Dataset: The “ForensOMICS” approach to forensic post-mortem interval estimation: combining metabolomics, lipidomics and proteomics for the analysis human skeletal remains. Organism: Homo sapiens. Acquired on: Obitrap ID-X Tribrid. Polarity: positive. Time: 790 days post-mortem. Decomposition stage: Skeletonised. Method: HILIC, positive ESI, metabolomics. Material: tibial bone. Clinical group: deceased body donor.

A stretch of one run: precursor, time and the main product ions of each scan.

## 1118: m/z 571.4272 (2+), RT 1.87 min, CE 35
Large, over 25%: [177.112; 173.465; 173.456; 133.085]
Small, up to 25%: [420.010; 335.296; 284.940; 250.658; 248.825; 187.612; 165.795; 163.056; 133.655; 128.953; 122.690; 110.664]

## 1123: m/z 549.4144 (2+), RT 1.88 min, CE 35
Large, over 25%: [960.990; 841.608; 841.354; 755.401; 661.357; 551.634; 407.752; 338.753; 221.137; 177.112; 173.461; 147.373; 147.365; 147.354; 147.345; 134.089; 133.085; 105.069]

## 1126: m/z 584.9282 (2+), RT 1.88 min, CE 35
Large, over 25%: [221.138; 177.111; 173.463; 133.085]
Small, up to 25%: [994.949; 835.437; 764.079; 340.473; 237.823; 237.273; 224.306; 213.735; 198.414; 180.410; 179.307; 173.453; 120.293; 117.091]

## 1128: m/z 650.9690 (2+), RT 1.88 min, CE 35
Large, over 25%: [177.112; 173.461; 133.085; 117.091]
Small, up to 25%: [943.567; 784.287; 511.542; 283.175; 265.163; 255.972; 234.227; 224.821; 221.138; 219.763; 218.021; 146.956; 131.838; 131.070]

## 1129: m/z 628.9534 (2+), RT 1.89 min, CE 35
Large, over 25%: [221.138; 199.125; 177.111; 133.085]
Small, up to 25%: [1036.763; 828.514; 723.440; 715.108; 635.384; 415.252; 341.341; 283.175; 241.216; 173.458; 147.372; 147.361; 147.351; 117.091]

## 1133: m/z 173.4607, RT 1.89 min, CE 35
Large, over 25%: [173.463; 135.675; 132.153; 102.229; 61.845; 59.417; 55.281; 52.432; 52.431; 51.736; 50.084]

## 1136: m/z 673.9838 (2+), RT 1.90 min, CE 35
Large, over 25%: [177.112; 173.456; 133.085]
Small, up to 25%: [1240.094; 1153.842; 1076.538; 902.150; 664.981; 609.702; 437.109; 389.993; 221.138; 195.214; 173.463; 147.378; 147.359; 147.349; 147.340]

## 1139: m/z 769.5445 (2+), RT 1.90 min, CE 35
Large, over 25%: [769.545; 221.138; 177.112; 173.462; 133.085]
Small, up to 25%: [1257.907; 1212.873; 1169.851; 1004.618; 761.534; 761.032; 385.368; 353.217; 341.341; 309.189; 265.164; 229.651; 199.125]

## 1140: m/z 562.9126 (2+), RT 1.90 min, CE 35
Large, over 25%: [221.138; 177.112; 173.463; 133.085]
Small, up to 25%: [635.382; 574.278; 547.329; 353.217; 341.341; 327.199; 309.191; 283.175; 243.150; 199.125; 173.453; 134.089; 131.070; 117.091]

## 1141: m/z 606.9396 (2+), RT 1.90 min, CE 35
Large, over 25%: [547.518; 210.185; 177.112; 173.464; 133.085]
Small, up to 25%: [1036.774; 679.409; 635.391; 593.618; 424.671; 395.814; 283.175; 243.151; 227.211; 221.138; 199.125; 173.454; 117.090]

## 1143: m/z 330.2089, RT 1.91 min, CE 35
Large, over 25%: [227.260; 147.905; 140.011; 121.937; 98.984; 94.887; 81.070]

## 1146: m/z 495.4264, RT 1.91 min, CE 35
Large, over 25%: [489.806; 471.795; 437.373; 426.798; 402.336; 363.789; 336.801; 318.792; 308.805; 280.811; 189.122; 119.139; 106.119; 90.086]
Small, up to 25%: [158.157]

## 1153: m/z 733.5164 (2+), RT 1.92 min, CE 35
Large, over 25%: [221.138; 177.112; 173.458; 133.085]
Small, up to 25%: [1228.868; 1185.847; 1096.790; 960.589; 733.518; 725.505; 357.336; 353.216; 313.310; 265.164; 251.664; 243.151; 199.125; 131.070]

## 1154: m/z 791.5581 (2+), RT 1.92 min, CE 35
Large, over 25%: [221.138; 177.112; 173.459; 133.085]
Small, up to 25%: [1389.976; 1257.905; 1137.698; 1093.678; 1049.646; 784.046; 783.546; 385.368; 353.217; 341.341; 309.190; 265.164; 229.651; 134.089]

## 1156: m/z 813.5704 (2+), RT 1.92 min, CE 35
Large, over 25%: [813.570; 805.559; 341.341; 221.138; 177.112]
Small, up to 25%: [1389.980; 1345.954; 1300.922; 1256.898; 1213.873; 1180.725; 1092.669; 805.057; 385.367; 353.217; 309.190; 283.174; 199.125]

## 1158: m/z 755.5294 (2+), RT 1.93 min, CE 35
Large, over 25%: [755.530; 177.112; 133.086]
Small, up to 25%: [1273.897; 1228.872; 1092.675; 1049.649; 1048.646; 960.595; 747.521; 747.017; 357.337; 353.218; 313.310; 309.191; 265.164; 221.138; 199.125]

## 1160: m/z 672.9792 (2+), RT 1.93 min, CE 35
Large, over 25%: [221.137; 177.111; 173.459; 133.085]
Small, up to 25%: [1144.156; 942.449; 825.712; 716.527; 385.368; 343.131; 342.880; 264.855; 245.607; 228.643; 215.588; 199.125; 183.578; 145.687]

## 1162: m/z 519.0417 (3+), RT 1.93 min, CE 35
Large, over 25%: [221.138; 177.112; 133.085]
Small, up to 25%: [769.547; 591.359; 547.331; 397.243; 385.368; 353.216; 341.342; 309.189; 283.175; 265.164; 243.151; 199.125; 173.460; 155.098; 147.360]

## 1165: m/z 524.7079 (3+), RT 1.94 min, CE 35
Large, over 25%: [221.138; 177.112; 133.085]
Small, up to 25%: [876.658; 679.408; 635.386; 591.362; 547.335; 357.335; 353.216; 313.309; 309.190; 283.174; 265.164; 243.151; 199.125; 173.465; 173.455]

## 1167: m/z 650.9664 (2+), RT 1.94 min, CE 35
Large, over 25%: [177.112; 173.464; 173.455; 133.085]
Small, up to 25%: [1251.636; 1023.253; 991.101; 700.665; 438.049; 371.230; 366.422; 362.979; 359.697; 316.011; 307.508; 302.638; 221.138; 117.091]

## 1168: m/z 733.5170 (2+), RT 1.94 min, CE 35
Large, over 25%: [735.021; 177.112; 133.085]
Small, up to 25%: [1318.925; 1231.882; 1230.877; 1186.842; 726.507; 726.004; 314.313; 313.309; 265.163; 221.639; 221.138; 199.125; 178.115; 147.360; 134.089]

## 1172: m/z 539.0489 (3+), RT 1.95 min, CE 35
Large, over 25%: [221.138; 199.125; 177.112; 173.458]
Small, up to 25%: [652.413; 591.362; 547.339; 357.336; 353.216; 313.309; 309.190; 283.174; 265.164; 251.664; 243.151; 199.626; 155.099; 146.093]

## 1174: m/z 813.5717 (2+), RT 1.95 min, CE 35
Large, over 25%: [815.077; 806.560; 221.138; 177.112; 173.464; 173.455]
Small, up to 25%: [1015.739; 955.795; 806.064; 686.486; 415.586; 399.530; 387.688; 383.056; 219.568; 182.631; 159.102; 139.850]

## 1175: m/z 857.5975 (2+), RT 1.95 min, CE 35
Large, over 25%: [850.083; 849.584; 341.341; 221.138; 177.112]
Small, up to 25%: [1435.006; 1434.003; 1389.983; 1345.948; 859.101; 385.368; 309.190; 297.315; 283.175; 265.164; 229.651; 199.125; 161.117]

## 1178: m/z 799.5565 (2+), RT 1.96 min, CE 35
Large, over 25%: [799.555; 221.138; 177.111; 133.085]
Small, up to 25%: [1317.926; 1228.865; 791.543; 791.041; 357.336; 313.309; 309.190; 265.164; 243.150; 229.651; 199.124; 175.096; 173.464; 173.454]

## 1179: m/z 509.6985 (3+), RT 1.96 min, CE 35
Large, over 25%: [221.138; 177.112; 173.462; 133.085]
Small, up to 25%: [878.824; 723.441; 696.434; 651.425; 591.356; 503.306; 429.319; 313.308; 283.174; 265.164; 243.151; 199.125; 155.099; 146.093]

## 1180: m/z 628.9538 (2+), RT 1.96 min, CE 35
Large, over 25%: [221.138; 177.112; 173.464; 173.455; 133.085]
Small, up to 25%: [1230.130; 939.620; 858.651; 689.606; 446.112; 367.297; 337.614; 323.966; 202.914; 152.360; 148.319; 140.273; 133.291]

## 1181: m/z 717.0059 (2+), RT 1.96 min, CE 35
Large, over 25%: [177.111; 133.085]
Small, up to 25%: [1425.343; 1367.810; 1256.891; 802.304; 589.799; 468.239; 343.130; 235.242; 199.124; 173.464; 173.457; 166.994; 147.368; 147.359; 147.348; 147.338]

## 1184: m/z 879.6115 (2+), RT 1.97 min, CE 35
Large, over 25%: [872.098; 871.597; 341.341; 221.138; 177.112; 173.458]
Small, up to 25%: [1479.032; 1478.035; 1435.004; 1301.928; 1225.754; 385.368; 309.190; 283.176; 265.164; 251.663; 229.651; 199.125]

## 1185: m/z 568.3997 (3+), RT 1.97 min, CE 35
Large, over 25%: [313.310; 221.138; 199.125; 177.111; 173.462]
Small, up to 25%: [920.685; 828.512; 551.451; 357.336; 353.217; 283.174; 265.164; 243.151; 229.651; 221.639; 175.096; 173.453; 155.099]
